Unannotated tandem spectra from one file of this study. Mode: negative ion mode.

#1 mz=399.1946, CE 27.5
59.0124:100 368.8267:26 138.0515:23 197.8928:22

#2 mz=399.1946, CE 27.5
59.0124:100 295.2639:35 83.0122:8 85.0643:6 61.9868:6 282.7572:4 341.2732:4 290.0476:4 110.8823:4 119.8951:4 60.0618:3

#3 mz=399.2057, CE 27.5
399.2060:100 94.9794:47 79.9559:27 80.9637:4 381.1964:4 128.0338:2 361.9809:1 59.0123:1

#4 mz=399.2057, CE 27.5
399.2060:100 94.9794:47 79.9559:27 80.9637:4 381.1964:4 128.0338:2 361.9809:1 59.0123:1

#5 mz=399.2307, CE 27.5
339.1996:100 59.0123:59 183.0110:38 269.0963:27 56.9348:19 52.0334:18

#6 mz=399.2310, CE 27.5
339.1996:100 301.2191:88 59.0124:67 243.1971:55 139.8453:49 77.1031:39 53.0146:35 57.0707:34

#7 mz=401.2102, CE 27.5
121.0282:100 59.0125:82 341.1092:56 89.0231:42 248.0800:30 184.0007:24 313.0744:22 71.0125:21 96.9588:20 365.2322:18 393.0666:17 87.0438:17 99.0658:16 361.8910:16 88.0876:15 78.8978:14 179.0566:14 119.0330:13

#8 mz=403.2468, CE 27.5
321.2436:100 403.2470:23 59.0125:19 61.9869:7 322.2465:6

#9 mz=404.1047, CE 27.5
61.9869:100

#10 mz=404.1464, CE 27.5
61.9869:100 341.1508:81 323.1408:15 280.1342:10 106.0648:9 212.1072:7 106.0410:6 174.0910:6 279.1510:5 342.1550:5 173.1076:4

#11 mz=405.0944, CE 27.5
229.1344:100 273.1245:30 120.0443:23 122.0599:15 361.1042:11 186.1280:10 317.1143:10 148.0395:9 168.0656:9 108.0443:8 199.0872:6 213.1033:6 80.0491:6 373.1054:5 230.1377:4 59.0124:4 72.9916:4 150.0546:4

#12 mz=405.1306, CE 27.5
373.1042:100 148.0392:84 104.0492:56 120.0442:44 329.1144:24 168.0657:18 150.0548:12 160.0394:12 122.0599:9 374.1075:7 138.0549:4 59.0125:3 281.0930:3 285.1236:3 147.0314:3 61.9869:2 80.0491:2 299.1037:2

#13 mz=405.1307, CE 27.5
120.0442:100 405.1308:57 168.0657:35 206.0454:26 108.0442:22 148.0394:19 373.1046:14 150.0550:13 138.0549:12 147.0314:12 387.1217:8 224.0562:8 345.1092:7 164.0344:7 329.1146:7 317.1143:7 136.0392:6 192.0299:4

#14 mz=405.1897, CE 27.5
323.1866:100 72.9917:24 75.0073:19 59.0124:5 324.1901:5

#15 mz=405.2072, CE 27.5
59.0124:100 61.9869:17 72.9916:9 305.1393:5 261.1501:3 233.1546:3 217.1579:2 306.0031:2 171.9277:2 71.0125:2

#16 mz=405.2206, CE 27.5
405.2228:100 390.1986:23 72.9916:6 59.0123:4 375.1753:4 261.1506:3 391.2005:3 349.1293:2 233.1549:2 305.1390:2 205.1592:2 300.1689:2 215.8206:2 388.3350:1 114.0228:1 222.7503:1 130.1159:1 84.9954:1

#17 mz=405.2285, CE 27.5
59.0124:100 327.1968:12 71.0124:3 283.2074:2

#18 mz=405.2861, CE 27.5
59.0124:100 271.2281:9 225.2222:3

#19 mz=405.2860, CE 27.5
59.0124:100 271.2280:7 225.2222:2

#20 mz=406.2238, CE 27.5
406.2237:100 116.0703:49 142.0498:43 160.0605:43 263.1656:11 98.0597:9 163.1123:6 362.2349:5 114.0913:5 59.0125:5 96.0440:4 165.1274:4 191.1435:3 58.0283:3 344.2231:3 72.9917:3 326.2131:2 388.2112:2

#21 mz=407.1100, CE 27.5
202.0866:100 123.0438:65 245.0807:58 135.0287:51 351.1450:45 169.0252:43 347.0933:38 289.0837:31 72.9916:30 75.0073:26 59.0124:25 78.9576:23 114.0183:23 371.2297:20 226.0033:20 70.0284:17 160.0247:15 61.9869:15

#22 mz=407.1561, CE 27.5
59.0124:100 99.0438:83 57.0332:78 101.0230:32 125.0231:29 263.1139:28 71.0124:15 89.0230:10 113.0230:8 85.0280:7 161.0444:7 73.0281:6 305.1251:5 407.1573:5 119.0339:4 83.0124:4 143.0339:3

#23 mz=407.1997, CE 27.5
59.0124:100 152.9949:40 329.2109:33 61.9869:28 351.1449:16 78.9573:14 370.6947:13 205.7895:10 73.9196:10

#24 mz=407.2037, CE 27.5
227.1398:100 209.1290:9 128.0341:8 179.0318:7 84.0441:5 228.1429:3 183.1495:3 74.0233:3

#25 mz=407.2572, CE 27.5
59.0124:100 351.1456:22 72.9917:14 61.9869:11 306.3742:11 245.1539:11 319.1537:10 325.8239:10 85.0951:9 217.1596:9

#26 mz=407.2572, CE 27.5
325.1847:100 351.1443:87 59.0123:52 72.9916:46 183.0119:38 277.2195:32 272.9073:30 83.1064:24 83.1020:22

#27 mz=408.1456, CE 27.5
257.0820:100 57.0332:60 59.0124:55 99.0438:47 213.0915:36 101.0231:29 107.0489:29 263.1505:18 125.0231:14 106.0410:14 264.1528:10 100.0471:9 71.0124:8 85.0279:7 150.0551:7 58.0365:7 128.0341:6 73.0280:5

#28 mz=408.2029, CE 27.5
61.9869:100 59.0124:3

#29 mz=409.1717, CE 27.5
59.0124:100 57.0332:94 99.0438:89 101.0230:47 265.1242:33 125.0232:29 71.0124:18 161.0445:14 85.0281:11 113.0232:9 307.1324:8 73.0281:7 83.0126:5 99.0074:4 143.0339:4 159.0275:2 265.1551:2 89.0228:2

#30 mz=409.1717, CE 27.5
59.0124:100 57.0332:96 99.0437:94 101.0230:49 265.1295:42 125.0232:31 71.0124:20 161.0444:15 85.0280:10 113.0231:10 409.1705:10 307.1396:8 73.0280:8 83.0124:5 89.0229:5 99.0073:4 143.0338:4 347.1719:2

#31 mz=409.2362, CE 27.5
152.9948:100 78.9576:69 409.2363:16 96.9681:7 255.2333:2 171.0059:2 59.0125:2 150.9796:2

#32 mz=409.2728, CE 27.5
152.9946:100 78.9575:64 360.0494:56 370.1288:56 59.0123:50 143.0509:43 107.9867:40

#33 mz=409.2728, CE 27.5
152.9946:100 78.9575:64 360.0494:56 370.1288:56 59.0123:50 143.0509:43 107.9867:40

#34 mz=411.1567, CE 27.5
61.9869:100 348.1602:7 59.0123:3 328.8752:3 170.8830:3 170.9103:2 286.9489:2

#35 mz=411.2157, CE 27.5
59.0125:100 411.2152:100 301.2018:70 293.7276:54 170.9103:51 105.0310:45

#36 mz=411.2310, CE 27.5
59.0124:100 326.1879:6 61.9870:4 269.9897:3 137.8882:3 338.1858:3 91.8807:3 78.9575:3

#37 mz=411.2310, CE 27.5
59.0124:100 326.1879:6 61.9870:4 269.9897:3 137.8882:3 338.1858:3 91.8807:3 78.9575:3

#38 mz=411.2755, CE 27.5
59.0124:100

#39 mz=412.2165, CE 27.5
120.0111:100 291.1969:3

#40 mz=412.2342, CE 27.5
61.9869:100

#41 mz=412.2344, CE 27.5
146.0447:100 128.0341:91 412.2343:87 102.0547:72 283.1916:15 239.2017:12 221.1913:10 61.9869:6 265.1792:2 59.0126:2 84.0440:2

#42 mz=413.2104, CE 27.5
59.0124:100 96.9586:80 353.1039:71 61.9867:55 172.9074:48 271.9108:40 235.0210:36 157.1863:35 53.0398:26 54.9554:26

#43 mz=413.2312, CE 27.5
59.0124:100 413.2303:94 303.2190:61 305.1721:48 205.8395:43 117.1180:42 152.0645:39 59.9837:34

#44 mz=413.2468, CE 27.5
59.0124:100 339.1997:2

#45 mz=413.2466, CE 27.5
339.2002:100 59.0124:63 183.0115:50 244.9919:12 61.9871:11 109.0273:11 120.9570:11

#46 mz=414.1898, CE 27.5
414.1903:100 168.0269:29 150.0162:18 93.0333:11 301.1291:11 100.0388:5 370.1996:4 128.0340:3 166.0478:3 245.1549:3 352.1902:3 212.0170:3 163.1121:2 189.1276:2 129.0180:2 396.1764:2 219.1750:2 85.0280:1

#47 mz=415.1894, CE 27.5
371.1463:100 59.0124:77 168.9136:64 209.7710:59 280.2393:58 408.4355:57 61.9869:50 114.0862:47 80.0266:46 52.0465:42 77.9968:40

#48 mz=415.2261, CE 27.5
145.0284:100 117.0332:38 119.0493:35 59.0123:31 163.0392:27 192.9576:15 96.9585:13 179.0272:11 168.9128:11 183.8179:9 75.9247:9

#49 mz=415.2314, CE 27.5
337.2176:100 77.0052:68 415.2318:15 338.2205:6 74.9895:5 163.1116:3 187.1118:3 309.2224:3 147.0805:2

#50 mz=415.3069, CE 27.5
59.0124:100

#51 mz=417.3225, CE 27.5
59.0124:100

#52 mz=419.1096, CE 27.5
331.0937:100 287.1038:66 227.0822:54 325.0830:52 299.1035:43 255.0775:40 212.0556:32 255.1140:26 266.0697:21 213.0661:21 281.0932:18 184.0760:17 197.0478:14 212.1068:13 419.1094:12 307.0722:10 357.1095:10 212.0736:8

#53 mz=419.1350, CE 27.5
419.1351:100 213.0916:67 107.0489:25 106.0411:15 211.0759:11 257.0817:8 59.0125:4 93.0331:3 71.0124:3 121.0281:3 101.0231:2 214.0946:2 89.0228:2 119.0489:2 85.0281:2 113.0231:1 150.0311:1

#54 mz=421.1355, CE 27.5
59.0124:100 99.0437:74 115.0387:71 57.0332:50 125.0231:35 277.0929:32 101.0230:19 319.1036:18 71.0124:6 421.1369:6 161.0443:4 73.0281:3 359.1338:3 85.0281:3 72.9917:3 113.0232:3 259.0832:3 89.0231:3

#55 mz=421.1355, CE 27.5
59.0124:100 99.0438:75 115.0387:70 57.0332:51 125.0231:35 277.0928:33 101.0230:18 319.1037:17 71.0124:8 421.1362:5 113.0227:4 89.0233:4 359.1332:3 73.0281:3 143.0341:3 85.0281:2 161.0448:2 83.0126:2

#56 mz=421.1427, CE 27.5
72.9917:100 59.0125:69 61.9868:47 85.0987:43

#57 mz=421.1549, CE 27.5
421.1550:100 361.1337:63 59.0124:30 263.1656:23 292.0629:17 165.1273:16 324.0537:12 191.1433:10 263.0243:9 219.1750:7 61.9868:6 93.0331:4 362.1386:4 163.1123:4 174.9914:4 72.9917:3 148.0882:3 245.1541:3

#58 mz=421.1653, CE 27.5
277.1228:100 146.0811:81 217.1189:20 71.0488:13 130.0320:10 70.0284:9 87.0549:6 99.0437:6 147.0586:4 278.1261:3 57.0332:3 116.0705:2

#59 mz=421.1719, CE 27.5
99.0438:100 57.0332:94 59.0124:86 101.0230:44 125.0232:38 277.1292:37 87.0073:32 187.0969:24 71.0124:22 259.1187:18 113.0231:14 85.0281:14 319.1397:13 161.0446:11 73.0280:11 421.1716:11 115.0752:7 83.0123:5

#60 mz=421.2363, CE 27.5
163.1119:100 339.2331:66 340.2369:4 164.1151:3 61.9869:2

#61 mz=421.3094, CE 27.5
72.9917:100 146.0714:87 98.8613:85 215.1246:83 280.2174:82 80.9638:77 98.0011:62 76.0070:57

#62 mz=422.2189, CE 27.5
422.2189:100 142.0499:38 160.0605:37 116.0704:37 363.1346:9 98.0597:8 279.1605:6 59.0123:6 217.1597:6 189.1277:4 96.0439:4 360.2181:4 163.1124:3 114.0910:3 367.1417:3 378.7217:3 58.0285:2 300.2955:2

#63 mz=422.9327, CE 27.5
405.1497:100 299.1078:88 121.0282:60 195.0807:48 210.0681:44 317.1180:40 209.0601:31 212.0839:28 194.0730:26 197.0603:19 211.0757:19 224.0833:19 181.0653:17 207.0805:17 93.0332:16 198.0679:16 108.0203:10 223.0764:10

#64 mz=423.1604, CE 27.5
423.1605:100 121.0282:12 209.0602:5 210.0681:5 225.0557:4 317.1185:4 226.0637:4 211.0758:3 93.0331:3 122.0359:2 315.1033:2 198.0678:1 123.0438:1 316.1097:1 331.0988:1 108.0200:1 224.0471:1 227.0709:1

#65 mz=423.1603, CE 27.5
423.1607:100 121.0282:29 226.0632:14 317.1182:10 210.0681:7 209.0603:4 93.0331:4 211.0758:4 227.0695:3 225.0558:3 316.1105:2 198.0678:2 213.0919:1 108.0203:1 183.0807:1 123.0439:1 197.0603:1 315.1031:1

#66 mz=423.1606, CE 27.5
423.1609:100 197.0601:16 196.0524:8 61.9869:6 210.0684:5 209.0607:4 367.1396:3 122.0362:3 121.0283:3 59.0123:2 194.0733:2 195.0444:2 211.0761:2 299.1079:2 181.0650:2 125.0232:2 315.1016:2 317.1197:2

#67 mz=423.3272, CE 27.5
205.1591:100 423.3271:64 206.1626:3

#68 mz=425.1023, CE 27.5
96.9587:100 365.0824:5 313.0761:5 425.1035:4 366.0656:3 324.0559:3 79.9559:2 271.0657:2 327.1355:2

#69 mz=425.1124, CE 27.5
389.1358:100 120.0442:72 357.1095:68 132.0443:65 168.0656:43 313.1196:26 176.0345:18 150.0549:17 208.0609:13 148.0393:10 138.0549:10 108.0441:9 104.0492:9 390.1393:5 289.1197:5 327.0989:4 265.0982:4 358.1133:4

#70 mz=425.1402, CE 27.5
425.1398:100 121.0283:37 381.1499:15 157.0647:6 93.0332:5 107.0490:5 369.1497:4 185.0596:3 213.0553:3 197.0605:3 59.0123:2 397.1446:2 210.0676:2 214.0636:2 122.0360:2 198.0680:2 341.1548:2 143.0488:2

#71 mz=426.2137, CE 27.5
61.9869:100

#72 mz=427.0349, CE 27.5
269.0457:100 367.0137:61 339.9901:19 325.0033:16 117.0333:14 151.0025:8 149.0232:7 270.0497:5 107.0126:4 128.0336:3 102.0547:2 225.0550:2 368.0179:2 65.0019:2 159.0437:2 340.1410:2

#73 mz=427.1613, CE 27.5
121.0646:100 57.0332:34 99.0437:29 125.0231:13 59.0124:12 101.0231:10 71.0124:5 161.0445:4 85.0281:3 122.0679:2 113.0233:2

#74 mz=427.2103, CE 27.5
427.2097:100 215.1289:82 59.0124:28 317.1959:21 267.0304:10 336.4177:10 54.0033:8 51.0151:7

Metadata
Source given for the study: Marchantia polymorpha
Instrument: Q Exactive
Data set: Reference metabolome of Marchantia polymorpha, several tissues, redundant spectra removed
